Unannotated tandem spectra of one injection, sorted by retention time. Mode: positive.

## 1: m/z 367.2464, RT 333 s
mz|RelativeIntensity
81.0755|9
93.0741|8
105.0722|8
109.1050|9
131.0893|10
133.1064|10
135.1184|13
149.0992|9
334.3105|19
367.2470|100

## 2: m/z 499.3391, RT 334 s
mz|RelativeIntensity
85.0334|2
135.1208|1
149.0993|2
209.1164|2
313.2148|1
333.2403|3
462.2660|1
481.3295|2
497.3235|11
499.3398|100

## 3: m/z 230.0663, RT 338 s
mz|RelativeIntensity
130.0332|24
156.0857|11
158.0632|44
169.0560|43
170.0607|9
174.0402|22
202.0346|89
202.0715|9
215.0432|10
230.0650|100

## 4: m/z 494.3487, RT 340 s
mz|RelativeIntensity
85.0334|23
123.0477|50
144.1048|9
149.0987|5
305.2497|12
333.2438|62
334.2462|17
435.2760|14
436.2771|6
494.3481|100

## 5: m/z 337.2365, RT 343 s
mz|RelativeIntensity
91.0624|4
95.0899|5
109.1058|9
123.1204|4
147.1218|5
159.1196|6
229.0736|4
335.2168|13
337.2375|100

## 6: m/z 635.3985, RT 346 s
mz|RelativeIntensity
563.3771|23
564.3812|7
565.3855|1
635.3986|100

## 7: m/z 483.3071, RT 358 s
mz|RelativeIntensity
149.0993|46
150.1019|4
159.1216|4
175.1146|3
189.1293|20
333.2423|11
335.1901|5
467.2024|5
481.2938|10
483.3087|100

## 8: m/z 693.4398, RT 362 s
mz|RelativeIntensity
131.0737|1
621.4191|11
622.4216|3
623.4265|1
693.4401|100

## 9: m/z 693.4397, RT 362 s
mz|RelativeIntensity
131.0730|1
621.4187|13
622.4216|4
623.4263|1
693.4402|100

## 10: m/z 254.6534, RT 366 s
mz|RelativeIntensity
81.0745|48
91.0583|46
93.0742|68
95.0895|64
105.0746|53
107.0892|80
109.1047|48
170.0806|59
177.0887|64
225.1350|100

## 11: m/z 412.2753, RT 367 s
mz|RelativeIntensity
135.1207|12
147.1201|9
149.1362|11
161.1357|13
215.1817|14
243.2124|8
247.1720|12
357.2796|100
358.2843|26
395.2264|11

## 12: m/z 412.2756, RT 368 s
mz|RelativeIntensity
135.1201|13
147.1199|16
149.1358|11
161.1364|11
175.1523|12
215.1829|14
247.1721|11
357.2802|100
358.2839|21
395.2242|10

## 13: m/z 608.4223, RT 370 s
mz|RelativeIntensity
357.2811|100
358.2847|28
413.2374|5
431.2486|20
432.2548|5
447.2437|7
449.2587|43
450.2637|14
467.2714|19
468.2729|5

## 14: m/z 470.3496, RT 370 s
mz|RelativeIntensity
85.0331|38
121.1050|13
135.1200|12
144.1059|13
149.1361|6
259.2087|7
277.2189|38
278.2208|9
379.2506|12
470.3498|100

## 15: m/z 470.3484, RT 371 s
mz|RelativeIntensity
85.0331|51
121.1048|16
135.1194|15
144.1049|18
149.1366|9
161.1360|8
277.2179|33
361.2383|9
379.2501|11
470.3491|100

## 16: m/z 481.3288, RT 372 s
mz|RelativeIntensity
149.0993|5
191.1081|2
306.2802|32
307.2834|12
341.2122|2
397.2720|8
437.2649|3
450.2628|2
463.3227|2
481.3288|100

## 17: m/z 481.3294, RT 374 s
mz|RelativeIntensity
149.0993|8
184.0761|4
189.1293|3
306.2809|23
307.2842|9
397.2738|9
398.2785|2
437.2672|4
450.2592|2
481.3303|100

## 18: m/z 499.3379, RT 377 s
mz|RelativeIntensity
115.0402|1
333.2419|5
407.2791|3
461.2927|6
461.7936|5
479.3133|4
481.3286|1
497.3178|47
497.8056|9
499.3389|100

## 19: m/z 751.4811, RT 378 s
mz|RelativeIntensity
131.0738|1
679.4606|6
680.4633|2
681.4640|1
751.4819|100

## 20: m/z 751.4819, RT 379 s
mz|RelativeIntensity
131.0733|1
679.4610|7
680.4617|3
681.4692|1
751.4824|100

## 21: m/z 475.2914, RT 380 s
mz|RelativeIntensity
131.0740|20
149.1005|26
189.1283|13
306.2796|21
413.2370|14
431.2469|23
439.2779|25
449.2603|34
473.3335|16
475.2928|100

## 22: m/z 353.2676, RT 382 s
mz|RelativeIntensity
107.0880|20
109.1055|17
119.0892|34
121.1057|18
133.1043|40
135.1200|30
147.1201|30
179.0373|100
215.1818|17
353.2677|99

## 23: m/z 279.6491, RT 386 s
mz|RelativeIntensity
86.1006|38
104.1111|58
125.0022|37
131.0058|32
136.9331|36
154.9442|32
162.9496|24
180.9601|39
184.0765|100
198.9712|25

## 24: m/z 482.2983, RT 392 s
mz|RelativeIntensity
131.0718|11
149.0988|20
189.1308|11
201.0977|6
308.2973|28
446.2869|42
446.7864|18
447.2935|7
479.2807|8
482.2971|100

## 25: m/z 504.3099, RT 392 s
mz|RelativeIntensity
131.0747|14
181.0808|3
230.1158|3
259.1405|3
468.3004|27
468.8027|19
469.3035|6
501.3549|13
502.3612|6
504.3100|100

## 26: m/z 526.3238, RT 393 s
mz|RelativeIntensity
103.0795|3
131.0742|9
165.0939|6
201.0992|4
230.1195|3
490.3113|32
490.8151|17
491.3149|5
491.8167|3
526.3248|100

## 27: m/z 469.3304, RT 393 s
mz|RelativeIntensity
131.0739|14
135.1214|6
149.0991|29
150.1023|19
189.1292|14
190.1345|12
467.2791|36
467.3096|22
467.7751|8
469.3289|100

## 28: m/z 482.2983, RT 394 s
mz|RelativeIntensity
131.0741|6
149.1001|13
189.1312|6
308.2957|60
309.2981|12
446.2862|13
446.7850|10
479.2794|4
479.3112|4
482.2985|100

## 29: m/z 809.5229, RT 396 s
mz|RelativeIntensity
131.0741|1
737.5039|3
738.5048|2
809.5240|100

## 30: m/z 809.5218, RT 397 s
mz|RelativeIntensity
131.0731|1
737.5023|4
738.5024|2
809.5220|100

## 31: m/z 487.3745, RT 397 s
mz|RelativeIntensity
135.1193|1
147.1214|1
149.0999|2
149.1340|2
159.1226|1
199.1503|1
441.3393|1
484.3102|10
485.3232|7
487.3750|100

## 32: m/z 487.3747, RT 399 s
mz|RelativeIntensity
119.0895|2
121.1061|4
135.1200|2
149.0974|3
189.1270|2
390.2988|2
441.3332|2
484.3475|33
485.3544|16
487.3737|100

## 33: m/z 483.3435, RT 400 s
mz|RelativeIntensity
133.1051|1
147.1182|1
149.0998|1
150.1019|1
165.0942|1
232.1455|1
308.2983|2
446.2786|1
481.3268|19
483.3441|100

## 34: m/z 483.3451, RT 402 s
mz|RelativeIntensity
145.1046|1
149.0994|1
189.1323|1
232.1503|1
308.2976|1
309.2964|1
333.2475|1
463.2939|1
481.3304|12
483.3454|100

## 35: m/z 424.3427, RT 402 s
mz|RelativeIntensity
85.0332|39
144.1053|11
147.1205|10
149.1000|100
150.1018|10
175.1148|16
189.1309|44
335.1937|22
353.2030|10
424.3427|50

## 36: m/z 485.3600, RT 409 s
mz|RelativeIntensity
86.1011|5
104.1107|45
125.0039|11
184.0760|40
453.2967|9
482.2952|12
482.3614|22
483.3132|70
483.3448|95
485.3609|100

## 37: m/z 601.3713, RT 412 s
mz|RelativeIntensity
163.0028|9
181.0128|8
199.0236|88
217.0338|53
369.3516|8
425.3391|100
426.3438|31
467.3508|6
599.3716|21
601.3712|87

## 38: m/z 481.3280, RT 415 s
mz|RelativeIntensity
104.1110|7
125.0038|3
149.0994|1
184.0754|7
187.0387|7
317.2465|16
318.2468|4
355.2156|2
479.3117|2
481.3288|100

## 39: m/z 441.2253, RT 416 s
mz|RelativeIntensity
119.0894|3
133.1060|3
149.0993|20
149.1387|3
150.0988|3
151.0809|3
165.0928|2
189.1292|10
201.0988|3
441.2254|100

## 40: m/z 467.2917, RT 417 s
mz|RelativeIntensity
108.0925|4
117.0648|3
121.1074|3
145.1059|3
149.1001|25
150.1043|3
175.1091|4
189.1304|13
465.2959|14
467.2939|100

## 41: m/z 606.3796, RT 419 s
mz|RelativeIntensity
103.0787|3
131.0743|19
199.0257|5
259.1431|3
539.2718|4
570.3656|24
570.8709|17
571.3673|7
603.3961|4
606.3797|100

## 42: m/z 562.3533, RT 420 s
mz|RelativeIntensity
103.0785|2
131.0733|13
201.0994|3
230.1211|3
367.3378|2
526.3426|28
526.8409|16
527.3421|8
527.8480|2
562.3528|100

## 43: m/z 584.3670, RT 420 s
mz|RelativeIntensity
117.0955|2
131.0742|16
201.0994|4
230.1202|2
259.1383|3
548.3552|26
548.8575|15
549.3596|5
549.8633|3
584.3660|100

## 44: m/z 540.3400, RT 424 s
mz|RelativeIntensity
117.0945|1
131.0738|3
175.1346|3
303.1417|1
429.2812|1
504.3288|8
504.8282|4
505.3299|3
511.3355|2
540.3382|100

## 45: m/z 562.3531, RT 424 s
mz|RelativeIntensity
103.0435|1
117.0953|4
131.0731|4
175.1369|2
347.1734|1
405.2100|1
526.3394|6
526.8425|4
533.3520|2
562.3527|100

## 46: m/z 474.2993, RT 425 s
mz|RelativeIntensity
121.1037|2
131.0750|3
139.0255|3
165.0912|3
201.0991|6
230.1183|5
438.2889|34
438.7905|27
439.2905|7
474.2994|100

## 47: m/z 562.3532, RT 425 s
mz|RelativeIntensity
117.0953|3
175.1371|2
289.1280|2
347.1693|2
405.2129|2
526.3411|5
526.8431|4
527.3417|2
559.3491|2
562.3512|100

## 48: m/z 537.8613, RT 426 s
mz|RelativeIntensity
99.0859|44
103.0442|47
117.0939|60
131.0741|50
175.1368|44
361.1850|39
504.3297|86
504.8320|38
511.3384|100
535.3145|68

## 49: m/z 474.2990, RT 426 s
mz|RelativeIntensity
131.0741|7
149.0990|4
165.0951|5
174.0940|5
201.1004|6
230.1183|5
438.2899|33
438.7897|21
439.2931|8
474.2988|100

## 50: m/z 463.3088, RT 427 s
mz|RelativeIntensity
109.1018|5
123.0845|5
131.0735|22
135.1203|6
149.0988|10
151.0781|100
152.0822|8
177.0951|5
191.1095|6
461.2739|5

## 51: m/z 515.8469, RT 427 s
mz|RelativeIntensity
103.0435|58
117.0947|69
175.1375|67
375.2036|56
482.3163|51
489.3224|100
491.2907|42
513.3125|42
513.3587|77
514.2567|94

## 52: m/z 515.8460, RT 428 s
mz|RelativeIntensity
103.0421|68
117.0925|91
151.0782|53
175.1369|39
433.2447|38
482.3143|94
489.3251|73
513.3182|100
514.2537|98
514.3042|41

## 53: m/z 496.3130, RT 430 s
mz|RelativeIntensity
86.1013|3
95.0902|2
116.0740|7
155.0128|3
389.2167|3
389.2515|3
460.3019|2
467.3127|3
467.8141|3
496.3138|100

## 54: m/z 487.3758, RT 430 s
mz|RelativeIntensity
389.2119|3
422.3328|5
422.8364|3
431.3323|4
439.2193|3
447.2566|5
484.3456|4
485.2993|3
485.3545|7
487.3744|100

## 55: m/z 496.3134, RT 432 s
mz|RelativeIntensity
116.0738|5
155.0142|4
389.2178|5
447.2560|2
467.3128|6
468.3171|2
493.2896|3
493.3250|2
494.2961|2
496.3125|100

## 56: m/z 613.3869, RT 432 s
mz|RelativeIntensity
103.0782|3
117.0938|2
131.0742|18
189.1154|2
259.1383|2
577.3758|22
577.8755|15
578.3827|8
610.3563|2
613.3862|100

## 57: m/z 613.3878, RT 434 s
mz|RelativeIntensity
103.0795|3
117.0955|2
131.0738|10
151.0766|2
230.1225|2
279.2327|2
577.3762|19
577.8778|12
578.3805|5
613.3878|100

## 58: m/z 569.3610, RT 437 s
mz|RelativeIntensity
117.0938|3
131.0734|3
165.0948|4
175.1371|2
313.1986|1
533.3489|6
533.8519|4
534.3549|2
540.3571|2
569.3606|100

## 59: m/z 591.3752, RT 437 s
mz|RelativeIntensity
117.0938|5
131.0737|2
151.0783|14
175.0795|3
175.1362|2
191.1100|3
555.3660|5
555.8661|3
562.3696|2
591.3745|100

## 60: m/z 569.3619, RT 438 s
mz|RelativeIntensity
103.0442|1
117.0948|3
131.0750|2
165.0940|2
175.1355|2
361.1797|1
533.3514|3
533.8491|2
540.3604|2
569.3615|100

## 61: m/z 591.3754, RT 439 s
mz|RelativeIntensity
117.0952|4
131.0748|2
151.0780|5
175.1365|3
405.2132|2
555.3618|2
555.8688|2
562.3715|2
562.8738|2
591.3741|100

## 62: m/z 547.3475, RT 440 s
mz|RelativeIntensity
117.0948|3
175.1372|2
375.1997|2
433.2397|2
505.3165|2
511.3362|2
518.3477|2
518.8450|2
523.3309|3
547.3473|100

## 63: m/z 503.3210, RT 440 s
mz|RelativeIntensity
122.0301|6
131.0715|6
159.1210|3
164.0417|3
259.1417|3
467.3114|40
467.8136|23
468.3116|8
501.3541|5
503.3212|100

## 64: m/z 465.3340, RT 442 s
mz|RelativeIntensity
147.1168|6
149.0991|17
151.0788|11
165.0954|22
189.1271|12
201.1025|8
317.2492|7
427.3536|7
463.2880|5
465.3342|100

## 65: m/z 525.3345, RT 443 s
mz|RelativeIntensity
86.1008|2
104.1106|7
175.1385|2
184.0761|32
185.0793|3
341.3083|2
389.2141|3
489.3154|2
496.3273|3
525.3331|100

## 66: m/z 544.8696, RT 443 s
mz|RelativeIntensity
175.1356|64
375.2044|57
433.2455|54
487.2779|100
491.2796|61
518.3396|50
518.8470|80
523.3363|87
543.3004|69
543.3621|81

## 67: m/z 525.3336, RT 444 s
mz|RelativeIntensity
87.0490|2
104.1111|7
117.0937|2
184.0753|34
341.3046|2
389.2195|2
496.3313|6
496.8320|3
506.3655|2
525.3336|100

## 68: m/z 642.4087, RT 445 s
mz|RelativeIntensity
131.0744|20
165.0943|37
166.0960|4
199.0233|4
469.3650|48
470.3708|10
606.3965|20
606.8963|14
607.3952|9
642.4058|100

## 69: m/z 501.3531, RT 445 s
mz|RelativeIntensity
87.0496|2
131.0723|2
145.1051|2
462.2891|2
467.3076|15
467.8136|11
499.3283|7
499.3727|9
501.3553|100

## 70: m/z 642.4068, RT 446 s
mz|RelativeIntensity
131.0740|10
165.0936|50
166.0982|6
429.3749|3
469.3646|65
470.3659|13
606.3964|14
606.8989|10
607.3915|5
642.4070|100

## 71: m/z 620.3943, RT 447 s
mz|RelativeIntensity
117.0953|3
131.0734|16
165.0931|2
201.0973|3
584.3850|17
584.8871|11
585.3878|6
585.8932|2
617.3812|2
620.3928|100

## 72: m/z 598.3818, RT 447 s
mz|RelativeIntensity
103.0786|3
117.0950|4
131.0739|14
230.1191|1
279.2358|2
443.2664|1
562.3712|17
562.8724|12
563.3724|3
598.3804|100

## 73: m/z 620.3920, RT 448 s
mz|RelativeIntensity
103.0801|2
117.0946|4
131.0730|7
175.1352|2
233.1800|2
584.3831|8
584.8849|7
585.3868|3
591.3914|2
620.3931|100

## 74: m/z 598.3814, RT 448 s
mz|RelativeIntensity
117.0939|3
131.0730|5
132.0776|1
175.1369|1
189.1148|2
233.1769|1
562.3696|12
562.8719|6
563.3737|3
598.3802|100

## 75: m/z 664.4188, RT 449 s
mz|RelativeIntensity
117.0952|5
131.0741|2
175.1356|5
233.1779|2
435.2195|2
628.3952|3
635.4244|2
635.9199|2
661.4753|1
664.4196|100

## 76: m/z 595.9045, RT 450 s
mz|RelativeIntensity
103.0424|29
117.0952|97
131.0740|56
175.1355|82
361.1835|29
562.3678|100
562.8690|68
569.3774|57
593.3550|28
594.3493|34

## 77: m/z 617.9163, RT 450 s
mz|RelativeIntensity
103.0428|41
117.0937|78
131.0745|43
157.1241|42
175.1365|100
233.1787|36
584.3809|78
584.8796|40
591.3869|40
591.8974|38

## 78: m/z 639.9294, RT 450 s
mz|RelativeIntensity
117.0954|100
165.0937|76
175.1358|60
333.1547|30
391.1926|30
606.3959|35
613.4080|44
613.9069|28
623.3664|30
636.4270|51

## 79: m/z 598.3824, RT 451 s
mz|RelativeIntensity
103.0436|2
117.0946|3
175.1361|2
361.1844|2
419.2255|1
477.2658|2
562.3738|2
569.3774|2
593.3533|2
598.3810|100

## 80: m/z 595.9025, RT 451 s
mz|RelativeIntensity
87.0497|44
117.0957|100
175.1366|100
361.1863|55
419.2321|35
562.3759|43
562.8759|39
569.3787|64
569.8768|49
593.3517|47

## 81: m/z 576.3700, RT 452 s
mz|RelativeIntensity
103.0435|1
117.0945|3
131.0725|1
175.1355|2
433.2415|1
540.3508|2
547.3649|2
547.8635|1
549.3253|2
576.3677|100

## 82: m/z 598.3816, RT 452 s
mz|RelativeIntensity
117.0941|2
175.1372|2
361.1802|2
419.2251|2
535.3077|2
569.3769|3
569.8759|2
593.3492|2
595.4561|2
598.3817|100

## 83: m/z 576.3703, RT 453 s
mz|RelativeIntensity
117.0949|2
157.1260|1
175.1360|2
276.0690|1
375.1987|1
433.2390|1
491.2850|2
547.3669|2
549.3241|1
576.3684|100

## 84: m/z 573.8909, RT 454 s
mz|RelativeIntensity
87.0494|50
117.0947|100
175.1361|69
233.1806|47
253.2222|49
433.2444|55
491.2793|60
547.3701|60
547.8685|46
549.3251|43

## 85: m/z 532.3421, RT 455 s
mz|RelativeIntensity
81.0757|2
117.0951|2
131.0742|6
173.0889|2
194.1070|2
496.3333|43
496.8348|21
497.3322|6
530.3596|2
532.3431|100

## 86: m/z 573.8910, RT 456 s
mz|RelativeIntensity
117.0957|100
131.0763|24
235.2072|24
313.2032|27
317.1601|29
375.1942|34
433.2408|27
491.2876|63
547.3678|41
549.3237|38

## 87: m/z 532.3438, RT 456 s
mz|RelativeIntensity
117.0928|5
131.0757|9
175.1337|5
230.1174|4
496.3302|37
496.8323|37
497.3298|13
532.3413|100

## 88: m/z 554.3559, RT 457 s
mz|RelativeIntensity
117.0940|3
175.1379|2
331.1772|2
389.2128|2
447.2560|2
505.3280|2
518.3358|2
525.3563|5
525.8578|4
554.3554|100

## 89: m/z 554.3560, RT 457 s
mz|RelativeIntensity
117.0948|2
175.1361|2
255.1580|2
313.2068|1
389.2154|2
447.2585|2
525.3482|4
525.8529|4
526.3595|2
554.3552|100

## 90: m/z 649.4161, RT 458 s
mz|RelativeIntensity
103.0790|6
117.0943|4
131.0742|21
189.1141|4
247.1567|3
327.1797|4
613.4061|24
613.9059|16
614.4109|7
649.4160|100

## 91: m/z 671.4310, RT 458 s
mz|RelativeIntensity
103.0784|2
117.0932|4
131.0745|17
175.1356|3
279.2336|3
635.4225|15
635.9216|8
636.4200|4
668.4462|2
671.4294|100

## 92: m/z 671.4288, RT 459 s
mz|RelativeIntensity
103.0795|2
117.0939|4
131.0736|9
175.1344|5
233.1784|3
357.2361|2
635.4200|6
635.9227|4
636.4239|2
671.4295|100

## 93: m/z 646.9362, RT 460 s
mz|RelativeIntensity
117.0953|30
131.0728|68
233.1774|14
333.2396|19
335.2572|100
336.2563|17
613.4064|49
613.9088|43
643.9228|13
645.3841|23

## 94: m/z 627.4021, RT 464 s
mz|RelativeIntensity
103.0423|2
115.0803|1
117.0956|4
175.1354|3
233.1788|2
477.2687|2
535.3110|2
593.3531|2
598.3998|2
627.4032|100

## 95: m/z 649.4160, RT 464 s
mz|RelativeIntensity
103.0430|2
117.0952|4
175.1372|2
233.1773|2
335.2564|8
336.2589|2
405.2094|2
463.2503|2
637.3793|2
649.4154|100

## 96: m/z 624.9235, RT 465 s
mz|RelativeIntensity
87.0490|29
103.0434|38
117.0947|99
175.1353|53
233.1778|45
419.2257|44
477.2697|30
593.3542|33
598.4015|48
622.0277|100

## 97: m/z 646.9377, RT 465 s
mz|RelativeIntensity
103.0414|29
117.0949|74
175.1351|59
186.1289|24
331.2250|62
332.2276|26
335.2573|100
471.3781|35
521.2949|24
620.4154|31

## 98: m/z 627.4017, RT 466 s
mz|RelativeIntensity
103.0423|2
117.0947|4
147.0665|1
175.1358|3
419.2254|2
477.2662|1
535.3093|2
593.3497|2
598.3964|2
627.4013|100

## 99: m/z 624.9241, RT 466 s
mz|RelativeIntensity
99.0850|31
117.0944|79
175.1373|45
419.2228|31
477.2668|32
593.3489|29
598.3997|49
598.8992|29
621.4107|34
622.0280|100

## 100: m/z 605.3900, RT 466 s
mz|RelativeIntensity
103.0428|2
117.0944|5
165.0940|8
175.1355|3
233.1780|2
375.2018|2
491.2772|2
549.3234|2
576.3907|2
605.3876|100

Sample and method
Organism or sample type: Mus musculus
Mass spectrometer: impact
Preparation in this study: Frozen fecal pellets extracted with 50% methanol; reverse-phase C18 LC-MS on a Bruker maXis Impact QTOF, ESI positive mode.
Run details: latitude and longitude as deposited: 32.84 N, 117.26 W; extract: 50% methanol; infection phase: post; time: day 7 post-infection; method: LC-MS C18 positive ESI, maXis Impact; treatment: uninfected control; health: healthy; material: feces
